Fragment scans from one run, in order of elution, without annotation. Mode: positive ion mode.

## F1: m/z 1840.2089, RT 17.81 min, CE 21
moz: [151.587, 165.614, 167.588, 195.302, 225.043, 351.817, 370.778, 402.840, 501.406, 566.205, 651.821, 797.427, 1226.874, 1303.844, 1344.773, 1648.397]
RelativeIntensity: [97, 81, 94, 84, 86, 78, 91, 92, 80, 96, 86, 91, 92, 93, 100, 100]

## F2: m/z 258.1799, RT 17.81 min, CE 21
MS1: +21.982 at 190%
moz: [119.153, 184.869, 196.005, 213.078, 258.179]
RelativeIntensity: [3, 3, 6, 4, 100]

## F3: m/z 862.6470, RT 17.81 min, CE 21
moz: [119.091, 189.097, 200.201, 443.074, 494.792, 546.575, 652.594, 709.086, 763.076, 862.651]
RelativeIntensity: [17, 22, 100, 17, 19, 18, 23, 19, 20, 45]

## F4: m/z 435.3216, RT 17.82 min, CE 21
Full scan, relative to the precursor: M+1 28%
moz: [63.906, 86.020, 89.944, 348.381, 369.082, 435.325]
RelativeIntensity: [35, 37, 33, 37, 33, 100]

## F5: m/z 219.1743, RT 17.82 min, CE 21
moz: [82.079, 138.022, 203.143, 219.174]
RelativeIntensity: [2, 2, 2, 100]

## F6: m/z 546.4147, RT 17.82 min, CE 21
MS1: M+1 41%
moz: [58.895, 69.956, 120.890, 156.139, 191.233, 202.066, 245.114, 503.811, 543.625]
RelativeIntensity: [29, 27, 24, 100, 24, 44, 27, 29, 32]

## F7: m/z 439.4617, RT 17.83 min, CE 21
moz: [138.948, 206.513, 323.162]
RelativeIntensity: [93, 100, 93]

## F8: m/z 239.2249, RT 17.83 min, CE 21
moz: [102.128, 133.065, 150.189]
RelativeIntensity: [100, 9, 7]

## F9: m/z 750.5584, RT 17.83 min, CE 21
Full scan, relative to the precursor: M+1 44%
moz: [88.112, 89.116, 114.949, 479.153, 507.389, 558.337]
RelativeIntensity: [100, 40, 30, 29, 27, 28]

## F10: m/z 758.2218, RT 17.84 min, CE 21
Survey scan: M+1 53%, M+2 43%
moz: [102.119, 106.954, 149.045, 167.055, 192.974, 220.795, 221.084, 225.044, 234.135, 236.825, 239.095, 281.051, 299.061, 310.934, 341.020, 355.071, 359.029, 415.037, 429.088, 503.108, 634.470, 758.221]
RelativeIntensity: [3, 3, 6, 3, 3, 3, 9, 3, 3, 3, 7, 13, 29, 3, 9, 15, 13, 14, 9, 10, 3, 100]

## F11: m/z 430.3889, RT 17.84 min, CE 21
moz: [56.901, 56.920, 60.081, 64.978, 85.934, 98.984, 158.964, 318.737, 430.390]
RelativeIntensity: [9, 9, 21, 24, 7, 14, 100, 8, 13]

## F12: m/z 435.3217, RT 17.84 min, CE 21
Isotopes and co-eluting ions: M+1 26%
moz: [55.368, 67.124, 76.807, 84.959, 103.385, 364.670]
RelativeIntensity: [99, 100, 89, 88, 90, 93]

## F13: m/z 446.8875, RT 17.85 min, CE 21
moz: [52.307, 105.554, 108.992, 129.398, 156.598, 174.938, 237.618]
RelativeIntensity: [62, 66, 56, 60, 58, 100, 63]

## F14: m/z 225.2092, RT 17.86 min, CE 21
moz: [88.112, 100.112, 102.128]
RelativeIntensity: [16, 81, 100]

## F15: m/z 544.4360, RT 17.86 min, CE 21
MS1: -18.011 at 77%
moz: [118.024, 227.084, 291.892, 443.928]
RelativeIntensity: [52, 100, 50, 45]

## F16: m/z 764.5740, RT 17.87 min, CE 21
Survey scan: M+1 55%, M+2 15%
moz: [102.128, 764.574]
RelativeIntensity: [100, 36]

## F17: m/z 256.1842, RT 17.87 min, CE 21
moz: [88.076, 125.107, 194.009, 256.184]
RelativeIntensity: [1, 1, 4, 100]

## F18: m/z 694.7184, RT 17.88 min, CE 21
moz: [75.913, 77.980, 102.128, 159.181, 214.973, 340.981, 694.719]
RelativeIntensity: [24, 22, 100, 20, 22, 19, 23]

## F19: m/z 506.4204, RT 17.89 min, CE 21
moz: [68.024, 90.859, 100.946, 102.128, 156.142, 248.988, 386.886, 446.543]
RelativeIntensity: [84, 95, 94, 100, 93, 87, 100, 92]

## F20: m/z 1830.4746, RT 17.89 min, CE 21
moz: [155.347, 171.387, 192.612, 535.358, 1064.568]
RelativeIntensity: [100, 97, 86, 91, 90]

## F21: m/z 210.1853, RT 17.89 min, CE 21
moz: [57.001, 63.941, 88.112, 98.909, 130.941, 149.023, 150.027, 185.158, 210.186]
RelativeIntensity: [4, 5, 6, 4, 4, 6, 13, 4, 100]

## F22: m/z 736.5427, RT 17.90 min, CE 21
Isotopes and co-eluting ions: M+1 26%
moz: [212.264, 258.937, 349.221, 426.169, 459.285, 495.265, 551.327, 607.391, 663.453, 736.543]
RelativeIntensity: [3, 2, 2, 3, 3, 6, 10, 12, 12, 100]

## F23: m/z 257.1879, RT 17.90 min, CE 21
moz: [116.898, 119.956, 159.908, 185.026, 194.009, 195.013, 196.005, 257.188]
RelativeIntensity: [1, 1, 1, 1, 1, 3, 1, 100]

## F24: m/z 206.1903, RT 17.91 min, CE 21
moz: [111.006, 206.190]
RelativeIntensity: [4, 100]

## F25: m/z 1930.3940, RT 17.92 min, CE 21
moz: [163.169, 169.067, 184.006, 211.568, 261.079, 292.206, 748.433, 778.689, 1012.412, 1036.663]
RelativeIntensity: [84, 85, 88, 99, 81, 93, 100, 93, 94, 97]

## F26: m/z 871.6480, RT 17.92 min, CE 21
moz: [177.133, 188.001, 209.201, 274.043, 388.335, 706.264, 756.653, 871.648]
RelativeIntensity: [14, 12, 100, 11, 10, 12, 11, 21]

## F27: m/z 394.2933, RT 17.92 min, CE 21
moz: [54.053, 88.863, 92.090, 143.128, 149.023, 149.096, 150.027, 209.118, 260.861, 348.236, 394.296]
RelativeIntensity: [40, 33, 37, 38, 40, 32, 59, 100, 37, 40, 52]

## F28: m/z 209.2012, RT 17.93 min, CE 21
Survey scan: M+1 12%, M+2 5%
moz: [149.023, 167.034, 209.201]
RelativeIntensity: [4, 1, 100]

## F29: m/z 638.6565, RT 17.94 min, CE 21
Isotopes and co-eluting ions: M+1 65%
moz: [102.128, 177.020, 273.857, 299.306, 331.947, 340.237, 345.778, 356.838, 537.535, 565.569, 638.656]
RelativeIntensity: [100, 4, 5, 8, 6, 5, 4, 5, 11, 13, 20]

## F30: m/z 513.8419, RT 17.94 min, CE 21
moz: [64.888, 104.983, 169.127, 201.071, 241.208, 305.251, 377.963, 412.730]
RelativeIntensity: [92, 83, 80, 85, 85, 100, 91, 84]

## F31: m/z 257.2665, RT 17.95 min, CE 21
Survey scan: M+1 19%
moz: [54.063, 81.977, 90.018, 99.887, 195.013, 196.006, 235.945, 257.267]
RelativeIntensity: [1, 1, 1, 1, 2, 1, 1, 100]

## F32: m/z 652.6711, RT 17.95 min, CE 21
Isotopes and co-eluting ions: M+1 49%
moz: [88.112, 216.069, 264.123, 441.400, 546.605, 565.563, 593.604, 652.669]
RelativeIntensity: [100, 5, 7, 6, 6, 9, 7, 30]

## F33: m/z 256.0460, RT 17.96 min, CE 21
moz: [157.080, 194.009, 256.046]
RelativeIntensity: [8, 59, 100]

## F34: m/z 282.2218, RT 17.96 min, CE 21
moz: [52.026, 57.988, 64.090, 69.899, 93.122, 282.222]
RelativeIntensity: [4, 4, 4, 4, 4, 100]

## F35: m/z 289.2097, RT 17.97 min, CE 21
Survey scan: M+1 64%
moz: [54.012, 78.013, 88.112, 167.822, 222.917]
RelativeIntensity: [11, 10, 100, 9, 10]

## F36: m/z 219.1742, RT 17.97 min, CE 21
moz: [219.111, 219.138, 219.150, 219.174]
RelativeIntensity: [2, 10, 5, 100]

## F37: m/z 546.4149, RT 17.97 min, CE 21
moz: [85.917, 104.986, 156.138, 160.797]
RelativeIntensity: [30, 29, 100, 30]

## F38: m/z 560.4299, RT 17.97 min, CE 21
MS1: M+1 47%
moz: [63.022, 64.977, 75.897, 93.914, 115.892, 153.808, 170.154, 264.991, 422.811, 431.653, 465.234, 487.996]
RelativeIntensity: [55, 71, 57, 66, 65, 54, 100, 67, 65, 64, 57, 60]

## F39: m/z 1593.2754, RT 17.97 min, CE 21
moz: [207.878, 215.822, 278.814, 285.528, 355.443, 472.073, 585.095, 614.436, 668.818, 872.326, 1360.120, 1457.211, 1520.754]
RelativeIntensity: [85, 91, 80, 78, 83, 84, 100, 94, 84, 86, 80, 99, 89]

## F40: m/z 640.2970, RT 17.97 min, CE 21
moz: [73.914, 102.128, 182.046, 264.046]
RelativeIntensity: [11, 100, 14, 14]

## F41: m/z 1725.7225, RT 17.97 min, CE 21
moz: [224.940, 455.341, 521.866, 523.930, 592.732, 944.267, 958.402]
RelativeIntensity: [79, 81, 81, 88, 94, 84, 100]

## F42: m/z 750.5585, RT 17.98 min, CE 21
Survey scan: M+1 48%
moz: [88.112, 663.454, 750.558]
RelativeIntensity: [100, 2, 60]

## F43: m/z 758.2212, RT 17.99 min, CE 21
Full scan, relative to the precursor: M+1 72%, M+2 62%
moz: [149.045, 167.055, 184.073, 202.066, 221.084, 263.016, 281.051, 292.327, 293.920, 299.062, 341.019, 344.978, 350.869, 355.070, 359.029, 415.037, 429.089, 503.106, 758.221]
RelativeIntensity: [8, 4, 4, 5, 9, 3, 17, 3, 3, 27, 4, 4, 3, 14, 9, 9, 9, 10, 100]

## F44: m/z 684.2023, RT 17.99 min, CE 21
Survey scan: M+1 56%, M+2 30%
moz: [73.047, 102.128, 221.084, 239.095, 281.051, 318.676, 341.018, 355.070, 359.030, 429.089, 453.054, 485.580, 684.201]
RelativeIntensity: [10, 5, 7, 11, 6, 5, 15, 24, 25, 46, 6, 6, 100]

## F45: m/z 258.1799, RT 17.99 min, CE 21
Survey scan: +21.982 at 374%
moz: [79.992, 135.929, 160.926, 167.975, 196.005, 240.217, 249.982, 258.179]
RelativeIntensity: [3, 4, 4, 3, 9, 3, 3, 100]

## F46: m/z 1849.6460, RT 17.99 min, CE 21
moz: [214.626, 354.380, 524.488, 634.450, 711.086, 1157.554]
RelativeIntensity: [100, 86, 88, 87, 76, 87]

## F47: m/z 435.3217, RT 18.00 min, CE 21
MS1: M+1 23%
moz: [71.080, 145.919, 269.114, 297.296, 317.280, 348.960, 435.322]
RelativeIntensity: [43, 37, 42, 36, 39, 38, 100]

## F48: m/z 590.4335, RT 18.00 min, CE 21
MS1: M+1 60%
moz: [100.063, 102.128, 141.953, 195.186, 223.789, 248.777, 279.727, 571.042, 590.431]
RelativeIntensity: [14, 100, 13, 15, 15, 14, 13, 14, 24]

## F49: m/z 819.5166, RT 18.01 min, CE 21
moz: [100.032, 104.132, 107.066, 156.138, 156.175, 156.872, 179.924, 261.758, 399.180, 425.203, 470.431]
RelativeIntensity: [53, 47, 51, 77, 100, 53, 60, 62, 57, 51, 64]

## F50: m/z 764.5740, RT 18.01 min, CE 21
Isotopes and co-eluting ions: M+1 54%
moz: [102.128, 764.574]
RelativeIntensity: [100, 38]

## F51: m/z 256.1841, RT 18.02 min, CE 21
moz: [125.107, 194.009, 256.184]
RelativeIntensity: [1, 4, 100]

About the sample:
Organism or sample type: Homo sapiens; human cytomegalovirus
Mass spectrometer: Thermo Orbitrap Exploris 240
Study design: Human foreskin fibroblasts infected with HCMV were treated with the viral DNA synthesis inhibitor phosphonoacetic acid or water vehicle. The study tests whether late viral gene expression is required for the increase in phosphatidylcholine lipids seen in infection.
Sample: strain: primary human foreskin fibroblasts (HFF); treatment: HCMV infection with phosphonoacetic acid; dose: 100 ug/mL; method: positive mode, reversed phase C18; material: cultured primary fibroblast cells; time: 72 hours post infection
Data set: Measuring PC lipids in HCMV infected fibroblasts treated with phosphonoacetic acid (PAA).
